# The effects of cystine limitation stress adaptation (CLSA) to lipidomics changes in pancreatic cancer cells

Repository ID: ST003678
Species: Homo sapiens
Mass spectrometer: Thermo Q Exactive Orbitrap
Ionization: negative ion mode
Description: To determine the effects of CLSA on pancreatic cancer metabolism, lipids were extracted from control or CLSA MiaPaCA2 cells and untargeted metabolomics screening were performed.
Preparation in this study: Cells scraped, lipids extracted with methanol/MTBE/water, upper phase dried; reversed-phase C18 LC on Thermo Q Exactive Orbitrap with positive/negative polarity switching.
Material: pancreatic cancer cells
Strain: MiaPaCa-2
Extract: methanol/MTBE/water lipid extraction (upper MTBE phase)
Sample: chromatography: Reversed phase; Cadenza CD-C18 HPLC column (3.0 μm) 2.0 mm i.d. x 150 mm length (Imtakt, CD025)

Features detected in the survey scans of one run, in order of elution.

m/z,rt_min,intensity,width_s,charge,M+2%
304.1117,15.48,6.8e4,38,-,-
449.1658,15.48,6.7e4,54,-,-
705.5217,15.53,4.5e5,11,-,-
257.9389,15.53,2.2e5,77,-,-
176.9986,15.53,2.0e5,240,-,-
548.4076,15.53,1.6e5,11,-,-
407.1561,15.53,1.3e5,28,-,-
553.2490,15.53,1.2e5,45,-,-
350.1091,15.53,1.2e5,33,-,-
748.5181,15.53,1.1e5,23,-,-
380.1558,15.53,1.0e5,23,-,-
394.1354,15.53,1.0e5,52,-,-
396.1510,15.53,9.8e4,21,-,-
489.1969,15.53,9.7e4,15,-,-
517.2283,15.53,8.1e4,41,-,-
405.2131,15.53,7.4e4,122,-,-
259.9356,15.53,7.4e4,38,-,-
178.9580,15.53,6.3e4,38,-,-
271.0008,15.53,6.0e4,39,-,-
523.2386,15.53,6.0e4,36,-,-
577.2505,15.53,5.9e4,96,-,-
281.0252,15.53,5.8e4,23,-,-
204.9734,15.59,5.6e5,13,-,-
905.5222,15.59,4.1e5,10,-,-
144.9242,15.59,3.0e5,13,-,-
241.0106,15.59,2.7e5,179,-,-
452.1769,15.59,2.2e5,24,-,-
159.9763,15.59,2.2e5,13,-,-
784.4959,15.59,2.0e5,16,-,-
220.9683,15.59,2.0e5,21,-,-
497.4208,15.59,1.9e5,15,-,-
779.4759,15.59,1.9e5,10,1,-
746.5008,15.59,1.7e5,13,-,-
830.4984,15.59,1.7e5,18,-,-
758.5369,15.59,1.5e5,21,-,-
223.0201,15.59,1.5e5,81,-,-
436.1813,15.59,1.5e5,28,-,-
378.1400,15.59,1.5e5,23,-,-
780.5222,15.59,1.4e5,21,-,-
452.9226,15.59,1.4e5,31,-,-
189.0409,15.59,1.3e5,24,-,-
189.0773,15.59,1.2e5,54,-,-
494.2247,15.59,1.1e5,19,-,-
454.1929,15.59,1.1e5,28,-,-
505.2650,15.59,1.1e5,66,-,-
567.2664,15.59,1.0e5,45,-,-
255.1601,15.59,1.0e5,19,-,-
527.4673,15.59,1.0e5,19,-,-
165.0563,15.59,9.8e4,13,-,-
464.1771,15.59,9.8e4,28,-,-
468.8962,15.59,9.8e4,29,-,-
364.1246,15.59,9.5e4,18,-,-
521.2231,15.59,9.4e4,57,-,-
167.0720,15.59,9.2e4,29,-,-
191.0142,15.59,9.0e4,46,-,-
352.1249,15.59,8.9e4,21,-,-
213.0157,15.59,8.8e4,36,-,-
589.2498,15.59,8.7e4,24,-,-
451.1820,15.59,8.5e4,53,-,-
551.2333,15.59,8.0e4,54,-,-
168.9899,15.59,7.9e4,24,-,-
215.1654,15.59,6.8e4,33,-,-
190.9289,15.64,3.9e5,18,-,-
207.9315,15.64,2.7e5,18,-,-
299.9190,15.64,2.7e5,21,-,-
259.0009,15.64,2.3e5,368,-,-
146.9394,15.64,1.2e5,18,-,-
276.9915,15.64,1.1e5,77,-,-
231.1238,15.64,9.6e4,28,-,-
480.2080,15.64,8.0e4,29,-,-
561.0378,15.64,6.8e4,21,-,-
501.0357,15.64,6.8e4,18,-,-
931.5385,15.70,2.1e5,12,-,-
227.0542,15.70,7.2e4,41,-,-
203.0341,15.70,6.5e4,27,-,-
579.3026,15.70,5.4e4,64,-,-
313.1655,15.70,5.3e4,29,-,-
805.4909,15.76,5.8e5,15,1,12
756.5232,15.76,2.7e5,15,1,-
255.0261,15.76,9.8e4,74,-,-
263.0769,15.76,8.8e4,32,-,-
549.2174,15.76,5.8e4,14,-,-
188.1015,15.80,8.1e4,24,-,-
216.0133,15.80,6.4e4,28,-,-
271.1548,15.80,6.2e4,45,-,-
239.0149,15.80,6.0e4,38,-,-
186.1140,15.80,5.6e4,24,-,-
221.0668,15.80,5.5e4,35,-,-
734.4780,15.84,5.1e5,11,1,-
311.9745,15.84,8.3e4,23,-,-
257.0054,15.84,7.1e4,24,-,-
172.0703,15.84,5.6e4,18,-,-
183.1032,15.84,5.5e4,18,-,-
515.2124,15.84,5.2e4,35,-,-
402.0064,15.89,8.8e4,84,-,-
415.1973,15.89,8.2e4,20,-,-
411.3480,15.89,7.8e4,20,-,-
289.0114,15.89,6.5e4,48,-,-
517.1904,15.89,6.4e4,43,-,-
211.0615,15.89,5.6e4,22,-,-
794.5745,15.94,2.1e5,10,1,-
763.5655,15.94,1.5e5,24,1,-
159.0081,15.94,8.5e4,22,-,-
429.1766,15.94,8.4e4,22,-,-
361.1867,15.94,7.7e4,45,-,-
319.0387,15.94,7.0e4,77,-,-
274.9958,15.94,6.7e4,61,-,-
227.1291,15.99,1.3e5,83,-,-
253.1444,15.99,1.1e5,71,-,-
343.1760,15.99,9.7e4,26,-,-
744.4846,15.99,9.6e4,14,-,-
691.4592,15.99,9.6e4,12,-,-
293.1757,15.99,8.0e4,36,-,-
575.2713,15.99,8.0e4,46,-,-
371.0147,15.99,7.3e4,31,-,-
311.2953,16.04,2.8e5,12,-,-
916.5360,16.04,2.6e5,18,-,-
547.2383,16.04,1.1e5,26,-,-
473.2024,16.04,1.1e5,26,-,-
391.0011,16.04,9.4e4,14,-,-
331.1761,16.04,8.4e4,38,-,-
346.1588,16.04,7.7e4,15,-,-
172.0986,16.04,7.0e4,84,-,-
489.2338,16.06,1.2e5,38,-,-
245.1393,16.06,8.9e4,59,-,-
215.1654,16.06,8.1e4,31,-,-
780.5228,16.06,6.0e4,15,-,-
831.5058,16.12,4.4e5,14,1,-
717.4744,16.12,1.5e5,12,-,-
305.0228,16.12,1.3e5,69,-,-
431.1547,16.12,1.1e5,77,-,-
204.9570,16.12,1.0e5,62,-,-
363.3268,16.12,9.6e4,12,-,-
984.5244,16.12,9.3e4,12,-,-
431.2286,16.12,9.1e4,31,-,-
247.1186,16.12,8.5e4,42,-,-
519.2071,16.12,8.5e4,66,-,-
363.1296,16.12,7.8e4,53,-,-
447.0271,16.12,7.5e4,30,-,-
287.0323,16.12,7.4e4,24,-,-
189.0409,16.12,7.3e4,31,-,-
339.0084,16.12,7.2e4,32,-,-
917.5400,16.14,1.4e5,18,-,-
483.4416,16.14,1.4e5,66,-,-
461.2391,16.14,1.2e5,42,-,-
365.3424,16.14,1.0e5,14,-,-
362.1541,16.14,8.1e4,50,-,-
376.1696,16.14,7.8e4,24,-,-
311.2227,16.14,7.5e4,37,-,-
253.0103,16.14,6.7e4,74,-,-
761.5498,16.19,4.0e5,10,1,-
710.4795,16.19,1.3e5,13,-,-
152.0360,16.19,8.7e4,31,-,-
507.2442,16.19,8.2e4,39,-,-
365.1454,16.19,7.8e4,58,-,-
649.3094,16.19,7.6e4,27,-,-
589.2871,16.19,6.5e4,15,-,-
419.2287,16.19,6.2e4,28,-,-
678.4747,16.23,2.1e5,12,-,-
144.9242,16.23,1.8e5,12,-,-
180.9900,16.23,1.4e5,49,-,-
503.2128,16.23,1.1e5,34,-,-
321.1552,16.23,1.1e5,16,-,-
756.4857,16.23,8.9e4,18,-,-
419.0324,16.23,8.9e4,69,-,-
452.1773,16.23,8.5e4,15,-,-
413.3638,16.23,8.2e4,17,-,-
159.0305,16.23,6.4e4,28,-,-
385.1868,16.23,6.0e4,105,-,-
820.5738,16.28,4.7e5,15,1,-
420.1958,16.28,1.2e5,41,-,-
261.1340,16.28,1.2e5,23,-,-
255.1964,16.28,1.2e5,31,-,-
163.0520,16.28,1.2e5,55,-,-
764.5275,16.28,1.1e5,9,-,-
786.5333,16.28,1.1e5,15,-,-
949.5121,16.28,9.7e4,28,-,-
333.0179,16.28,9.4e4,15,-,-
503.2492,16.28,9.3e4,69,-,-
605.2816,16.28,7.8e4,165,-,-
401.1449,16.28,7.1e4,22,-,-
465.0178,16.28,7.0e4,21,-,-
323.1346,16.28,6.8e4,39,-,-
301.2384,16.28,6.7e4,61,-,-
443.1921,16.28,6.7e4,38,-,-
341.1606,16.28,6.3e4,27,-,-
904.6046,16.34,3.5e5,13,1,-
552.4623,16.34,2.7e5,13,-,-
421.2082,16.34,1.7e5,31,-,-
367.3580,16.34,1.5e5,23,-,-
836.5522,16.34,1.5e5,12,-,-
474.8790,16.34,1.4e5,137,-,-
399.1659,16.34,7.5e4,48,-,-
225.0770,16.34,7.0e4,41,-,-
535.2754,16.34,6.9e4,39,-,-
579.2667,16.34,6.9e4,30,-,-
353.0044,16.34,6.6e4,18,-,-
856.5128,16.39,1.5e5,16,-,-
405.0168,16.39,1.4e5,22,-,-
203.0929,16.39,1.4e5,119,-,-
